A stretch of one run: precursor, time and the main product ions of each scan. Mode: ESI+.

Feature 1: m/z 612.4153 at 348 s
Tall: 612.419
Medium: 186.124, 117.089
Short: 215.148, 337.108, 302.713, 610.438, 609.953, 487.288, 296.193, 609.342, 253.892, 244.171, 265.267, 481.176, 214.173, 536.781, 338.184, 447.302, 360.248, 476.732, 597.420, 77.061, 191.017, 233.172, 272.048, 447.822, 145.085

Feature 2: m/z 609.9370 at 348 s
Tall: 244.169, 175.133, 117.095, 561.563, 596.278, 316.193, 157.104, 423.313, 463.945, 132.041, 97.063, 163.134, 157.122, 165.153, 169.037, 302.142, 323.146, 601.914, 268.118, 336.916, 464.882, 476.204, 186.127, 309.212, 429.379, 588.582, 332.786, 476.826

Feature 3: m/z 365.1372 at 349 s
Tall: 365.136
Short: 347.318, 262.148, 152.102, 285.025, 83.086, 348.324, 181.000, 184.894, 351.268, 217.092, 363.184, 349.307, 243.069, 282.100, 347.176, 363.218, 285.073, 239.090, 348.404, 268.946

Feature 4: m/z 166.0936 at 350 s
Tall: 166.098, 124.087
Medium: 125.085
Short: 148.088, 149.083, 124.115, 81.040, 107.061, 85.039, 139.089, 84.043, 138.094

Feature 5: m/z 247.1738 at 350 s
Tall: 124.087
Medium: 125.089, 165.116, 231.139, 204.101
Short: 127.141, 148.070, 228.217, 189.078, 207.141, 188.105

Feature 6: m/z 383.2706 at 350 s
Tall: 137.132, 381.133, 111.114, 180.027, 82.940, 281.121, 354.390, 166.040, 157.038, 347.246, 147.016, 123.120, 311.147, 381.433, 175.118, 321.157, 381.292

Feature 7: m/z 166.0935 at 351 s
Tall: 124.087
Medium: 84.045
Short: 125.086, 151.008, 102.949, 109.044, 80.939, 83.063, 109.101, 111.051, 123.076, 126.084, 120.077

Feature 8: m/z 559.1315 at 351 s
Tall: 559.136
Medium: 269.980, 224.064
Short: 357.091, 368.876, 337.109, 313.354, 87.031, 557.365, 115.081, 198.975, 283.264, 557.305, 552.030, 203.137, 257.133, 555.348, 184.082, 397.137, 91.057, 135.080, 263.198, 358.072, 557.225, 226.954, 387.234, 171.124, 285.011

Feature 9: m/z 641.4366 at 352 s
Tall: 641.434
Medium: 638.955, 117.092, 244.169, 186.122, 175.136, 639.463
Short: 100.074, 210.793, 564.392, 435.966, 331.219, 369.202, 611.920, 624.020, 293.157, 627.427, 639.891, 322.227, 326.139, 520.275, 605.484, 206.885, 476.283, 621.302, 558.227, 567.161, 207.195

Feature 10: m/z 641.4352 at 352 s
Tall: 641.437
Short: 117.089, 186.124, 215.145, 630.452, 638.951, 639.388, 175.131, 195.973, 309.292, 276.156, 366.136, 395.387, 453.113, 204.154, 216.143, 302.215, 302.711, 311.209, 639.457, 338.089, 351.192, 183.101, 280.176, 361.043, 497.475, 244.164

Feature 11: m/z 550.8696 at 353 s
Tall: 87.043
Medium: 229.141, 550.865, 203.129, 225.040, 200.127, 215.178, 493.351, 530.343, 258.170, 283.274, 313.004, 355.075, 501.309, 534.320, 261.148, 243.075, 501.832, 167.965, 204.129, 223.066, 227.159, 291.209, 411.149, 487.282
Short: 123.081, 285.151, 415.234

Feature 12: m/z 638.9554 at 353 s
Tall: 117.092, 302.204, 630.959, 175.129, 215.144
Medium: 176.153, 273.183, 292.222, 291.213, 204.156, 258.120, 244.164, 89.061, 411.048, 339.233, 535.051, 264.235, 140.062, 443.255, 230.081, 280.232, 389.249, 628.452, 630.431, 631.457, 196.964, 517.386, 216.144

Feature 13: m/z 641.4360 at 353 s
Tall: 641.436
Medium: 215.146
Short: 175.131, 639.475, 638.956, 81.029, 563.375, 638.437, 255.157, 117.090, 273.190, 118.099, 186.105, 349.268, 116.080, 331.724, 383.305, 429.294, 297.162, 447.805, 197.955, 244.162, 184.069, 198.128, 283.117, 465.231, 87.045, 525.229

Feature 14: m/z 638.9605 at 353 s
Tall: 81.032, 175.134, 630.942, 117.094, 186.125, 87.044, 557.815, 245.169, 447.293
Medium: 569.982, 237.120, 328.754, 197.114, 231.055, 614.590, 302.710, 215.147, 273.154, 273.191, 488.277, 511.308, 115.076, 558.423, 631.976, 350.249, 191.178, 212.212, 312.287

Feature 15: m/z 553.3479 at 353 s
Tall: 553.346
Medium: 87.044, 200.118, 551.624, 203.129, 184.077
Short: 371.106, 551.361, 550.631, 359.204, 357.126, 206.974, 223.066, 225.049, 351.252, 550.869, 221.143, 133.081, 229.136, 356.066, 422.993, 81.031, 134.088, 258.173, 327.208, 337.045, 488.339, 132.034

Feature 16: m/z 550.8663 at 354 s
Tall: 87.045, 81.029, 550.873, 258.166
Medium: 284.992, 261.157, 319.003, 457.272, 509.315, 200.123, 287.180, 417.257, 455.350, 168.073, 225.045, 203.126, 296.690, 88.048, 235.968, 308.916, 488.447, 507.838, 139.075, 212.037, 300.132, 443.341, 489.281, 548.006

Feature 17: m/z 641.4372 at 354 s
Tall: 641.438
Medium: 117.091, 244.163, 215.147
Short: 638.959, 639.440, 175.135, 630.439, 273.186, 313.209, 274.062, 176.132, 186.126, 81.031, 638.431, 639.392, 163.097, 634.260, 133.081, 157.106, 253.171, 233.170, 287.000, 327.145, 389.264, 85.104, 337.101, 109.100

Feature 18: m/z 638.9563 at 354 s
Tall: 638.961, 175.131, 117.094, 157.106, 337.100, 81.032, 630.453, 187.109, 447.300, 302.220, 630.954, 635.965, 186.122
Medium: 389.246, 603.413, 118.094, 211.136, 632.752, 367.261, 149.094, 430.294, 464.859, 629.865, 331.229, 633.028, 420.883, 145.060, 323.152

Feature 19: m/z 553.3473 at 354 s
Tall: 553.347
Medium: 203.124, 87.042, 530.833, 288.148, 311.181, 550.630, 543.393, 93.070, 138.909, 530.400
Short: 223.065, 551.615, 151.012, 418.256, 242.933, 522.044, 203.180, 284.987, 333.200, 457.280, 85.028, 238.149, 427.256, 133.086, 255.160, 461.205, 550.395

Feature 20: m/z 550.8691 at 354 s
Tall: 184.065, 298.351, 327.197, 530.346, 144.105, 550.876, 87.042, 548.338, 151.076, 181.097, 185.076, 547.246, 146.090, 200.115, 81.033, 375.159, 488.347, 285.155, 549.162, 190.903, 175.129, 240.064, 279.176, 312.846, 359.151, 365.190, 433.849, 529.120

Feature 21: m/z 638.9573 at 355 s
Tall: 117.091, 175.133, 233.175, 81.031, 313.192
Medium: 636.626, 215.148, 101.096, 302.209, 630.445, 407.301, 118.100, 337.168, 563.372, 184.883, 605.827, 82.931, 178.891, 233.129, 631.478, 99.076, 186.131, 244.164, 575.598, 636.471, 619.419, 629.411, 325.159

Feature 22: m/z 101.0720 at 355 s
Tall: 101.072
Medium: 83.085

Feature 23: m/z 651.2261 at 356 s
Tall: 337.105, 264.270
Medium: 631.621, 630.621, 338.111, 265.266, 282.274
Short: 252.268, 632.627, 649.420, 612.627, 275.929, 338.308, 87.100, 284.070, 460.353, 509.510, 648.442, 287.345, 642.861, 184.169, 508.501, 175.113, 281.100, 317.059, 339.114, 362.317, 397.318

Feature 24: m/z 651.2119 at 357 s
Tall: 337.103, 264.269, 630.620
Medium: 282.282, 338.111, 265.270, 631.625
Short: 252.266, 612.623, 630.549, 648.424, 509.503, 266.277, 526.297, 649.334, 253.277, 508.504, 378.913, 238.125, 152.996, 283.287, 337.053, 345.162, 577.335, 193.066, 343.978, 633.626, 226.227

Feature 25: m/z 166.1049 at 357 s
Tall: 124.087
Medium: 125.084
Short: 149.083, 107.059, 126.071, 151.004, 124.063, 148.087

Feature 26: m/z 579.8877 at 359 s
Tall: 579.894, 229.147, 145.088, 287.183, 181.104, 553.936, 576.316, 136.120, 200.117, 483.786, 577.125, 335.223, 386.199, 516.054, 88.051, 123.082, 204.088, 222.163, 559.367, 578.380, 321.131, 328.037, 365.123, 397.226, 577.232, 87.043, 317.036, 419.235

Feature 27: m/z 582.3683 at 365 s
Tall: 582.376, 87.045
Medium: 81.032, 300.152, 265.107, 134.025, 319.203, 416.971, 451.198, 579.266, 99.064, 393.261, 88.050, 258.165, 118.088, 203.128, 496.181
Short: 99.082, 341.298, 149.057, 164.115, 337.106, 213.151, 307.238, 117.089, 347.148, 377.256, 559.871

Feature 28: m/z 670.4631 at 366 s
Tall: 670.460
Medium: 244.167, 204.092
Short: 667.567, 186.137, 626.216, 140.071, 235.039, 154.117, 668.476, 630.616, 299.747, 203.190, 555.241, 138.050, 360.317, 666.953, 366.140, 494.863, 659.455, 388.210, 478.851, 667.279, 655.618, 117.092, 264.265, 274.066, 346.969

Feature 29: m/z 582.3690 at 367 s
Tall: 582.367, 87.043
Medium: 200.119, 229.141, 580.391, 579.882, 456.001, 115.075
Short: 579.176, 252.881, 201.125, 431.925, 563.396, 559.378, 121.063, 138.043, 515.179, 148.005, 265.009, 392.775, 414.964, 559.021, 184.073, 287.183, 560.371, 185.120, 475.290, 269.136

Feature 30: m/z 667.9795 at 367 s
Tall: 524.513, 117.094, 523.473, 195.969, 431.205, 273.189, 339.050, 165.088, 313.207, 332.217, 175.127, 203.133, 256.164, 393.072, 666.356, 109.098, 465.233, 331.704, 666.318, 273.701, 293.910, 117.067, 659.476, 85.100, 349.270, 365.146, 525.491, 660.312

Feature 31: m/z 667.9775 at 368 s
Tall: 244.167, 117.092, 175.134, 524.487, 337.107, 233.174, 186.126, 273.179, 153.014, 523.514, 81.033, 657.991, 430.293, 666.003, 515.320, 215.075, 401.325, 524.210, 340.186, 99.081, 648.656, 494.678, 532.897, 598.429, 523.402, 529.103, 563.403, 594.573

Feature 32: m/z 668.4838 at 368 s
Tall: 668.480, 175.131, 186.122, 117.089, 87.043, 429.293, 101.096, 215.139, 244.170, 233.174, 660.478, 659.988
Medium: 666.644, 511.302, 564.381, 572.421, 648.633, 666.969, 665.096, 622.384, 337.073, 157.100, 525.509, 666.526, 118.088, 519.284, 650.804, 245.174

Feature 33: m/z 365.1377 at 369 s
Tall: 365.138
Medium: 226.949
Short: 265.175, 165.088, 347.274, 239.126, 243.095, 338.869, 158.967, 136.021, 363.179, 161.132, 196.127, 317.171, 123.042, 259.142, 265.142, 323.117

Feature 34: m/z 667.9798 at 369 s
Tall: 175.132, 667.984, 117.090, 523.463, 331.225, 660.487, 424.385, 273.185, 572.951, 220.039, 524.511, 81.031, 325.147
Medium: 493.320, 659.969, 157.103, 665.522, 360.752, 603.410, 101.094, 263.874, 298.921, 315.289, 82.945, 204.092, 244.166, 254.290, 406.354

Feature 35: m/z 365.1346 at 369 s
Tall: 365.136
Medium: 346.187, 226.954
Short: 326.922, 291.102, 189.113, 90.972, 141.090, 190.019, 243.098, 158.964, 201.130, 264.199, 171.199, 221.078, 254.038, 324.180, 196.070, 173.984

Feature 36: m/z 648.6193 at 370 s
Tall: 264.269, 337.106, 630.615
Medium: 631.624, 645.606, 265.269, 204.156, 282.279, 632.621, 612.616
Short: 117.098, 338.109, 283.284, 630.536, 175.136, 317.064, 157.125, 252.265, 613.607, 283.321, 248.064, 508.475, 644.592, 159.140, 176.140, 263.949, 309.224, 291.218

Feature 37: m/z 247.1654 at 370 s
Tall: 124.087
Medium: 125.090, 206.139, 189.117, 148.088
Short: 195.082, 80.948, 104.045, 190.016, 107.061, 232.998

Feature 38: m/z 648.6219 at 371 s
Tall: 337.106, 264.269, 630.622, 265.272
Medium: 631.615, 282.280, 645.591, 612.602, 117.089, 233.179, 252.275
Short: 646.602, 338.111, 253.275, 519.256, 508.509, 156.180, 287.684, 138.056, 509.470, 603.906, 81.070, 264.228, 227.017, 250.263, 510.100, 511.290, 604.322

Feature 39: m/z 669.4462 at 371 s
Tall: 669.445, 666.971
Medium: 220.043, 577.278, 186.112, 169.038, 157.101, 504.027, 135.003, 231.123, 314.234, 80.946, 202.996, 399.870, 287.137, 302.700, 281.841, 241.044, 515.310, 133.100, 298.869, 175.131, 203.181, 285.098, 448.278, 184.887, 621.417, 666.633

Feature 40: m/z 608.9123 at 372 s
Tall: 203.125, 608.909, 87.045, 229.143, 606.436, 606.934, 607.377
Medium: 337.100, 605.606, 309.260, 587.883, 338.116, 200.122, 337.048, 194.139, 440.009, 588.392, 215.081, 524.963, 90.976, 417.233, 437.815, 487.322, 179.178, 233.173, 235.956, 237.109, 282.284

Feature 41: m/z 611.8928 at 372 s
Tall: 611.890, 87.044, 608.907
Medium: 609.412, 609.917, 200.123, 337.101, 117.094, 139.078, 333.003
Short: 200.872, 306.010, 442.287, 588.384, 287.178, 123.044, 421.913, 209.078, 351.899, 568.941, 143.100, 180.137, 200.998, 295.150, 300.897, 445.139, 529.787, 588.889

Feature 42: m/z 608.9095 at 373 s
Tall: 87.045, 203.127, 200.122
Medium: 81.030, 229.145, 264.274, 314.231, 218.275, 475.293, 221.143, 271.257, 588.395, 291.131, 374.758, 265.254, 362.705, 258.170, 135.093, 227.124, 367.682, 386.963, 533.170, 574.873, 198.092, 545.323, 560.311, 145.042, 175.097

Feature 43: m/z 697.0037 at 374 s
Tall: 175.133, 337.105, 302.200, 233.175, 117.079, 552.538
Medium: 564.378, 187.119, 190.016, 166.128, 341.102, 488.329, 263.966, 695.464, 186.124, 623.463, 662.809, 561.363, 507.274, 560.494, 611.374, 230.973, 285.910, 503.380, 507.067, 694.576, 89.058, 578.504

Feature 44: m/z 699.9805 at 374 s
Tall: 699.979
Medium: 184.074, 175.136, 697.499, 186.123, 117.094
Short: 697.012, 698.454, 530.194, 337.110, 302.210, 255.157, 331.739, 696.321, 698.000, 447.287, 175.007, 698.374, 445.292, 563.489, 223.143, 229.141, 476.841, 656.939, 140.070, 675.474, 245.171, 696.376

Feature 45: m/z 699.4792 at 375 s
Tall: 699.479
Medium: 696.999, 184.073
Short: 117.090, 697.502, 273.194, 215.147, 688.978, 175.124, 186.125, 337.105, 688.477, 87.045, 244.171, 644.610, 233.166, 563.396, 176.138, 432.792, 226.949, 331.728, 633.430, 659.469, 666.910, 214.944, 229.896, 337.074

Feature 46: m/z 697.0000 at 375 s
Tall: 697.000, 337.103, 244.167
Medium: 117.091, 688.500, 621.420, 552.531, 215.151, 291.216, 517.369, 694.516, 233.173, 164.011, 184.886, 357.783, 119.096, 295.204, 598.953, 158.104, 611.955, 586.001, 338.108, 265.913, 554.884, 444.949, 447.388, 526.295, 661.609

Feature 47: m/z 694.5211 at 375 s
Tall: 186.126, 117.092, 175.132, 552.535, 691.938, 273.185, 349.265, 562.588, 409.209
Medium: 692.463, 215.149, 185.891, 341.191, 691.397, 679.482, 689.534, 237.109, 337.104, 315.123, 422.941, 233.158, 331.220, 656.103, 686.911, 313.028, 448.315, 191.906, 282.192

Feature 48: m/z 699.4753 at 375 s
Tall: 699.477
Medium: 696.998, 117.091, 697.500
Short: 244.168, 175.132, 215.138, 273.180, 688.495, 302.213, 696.490, 81.030, 184.075, 99.080, 688.987, 313.215, 302.710, 186.127, 696.904, 176.140, 389.261, 337.108, 690.008, 696.355, 291.232, 545.371, 234.179, 390.013

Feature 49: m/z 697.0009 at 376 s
Tall: 696.999, 215.145, 117.090
Medium: 337.109, 175.132, 688.483, 233.175, 688.995, 120.970, 331.205, 686.009, 244.167, 108.088, 523.383, 694.534, 329.237, 621.406, 603.413, 115.073, 242.882, 554.534, 666.636, 331.720, 543.342, 360.760, 677.848

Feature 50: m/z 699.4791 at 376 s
Tall: 699.479
Medium: 117.093
Short: 697.000, 697.498, 175.130, 184.072, 215.146, 233.175, 273.196, 688.490, 244.167, 186.121, 302.216, 545.381, 688.990, 337.114, 389.255, 689.997, 697.438, 251.177, 604.400, 487.334, 221.846, 696.434, 87.048, 184.152, 563.514

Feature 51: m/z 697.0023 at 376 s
Tall: 697.001, 186.124, 117.092, 81.031
Medium: 175.135, 561.370, 185.990, 429.290, 560.508, 311.206, 273.191, 688.987, 125.016, 531.258, 552.538, 101.071, 101.096, 233.179, 264.183, 649.653, 390.254, 688.953

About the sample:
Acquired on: impact
Run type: blank
Method: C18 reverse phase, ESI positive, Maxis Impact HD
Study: Malawi Legume Study
MassIVE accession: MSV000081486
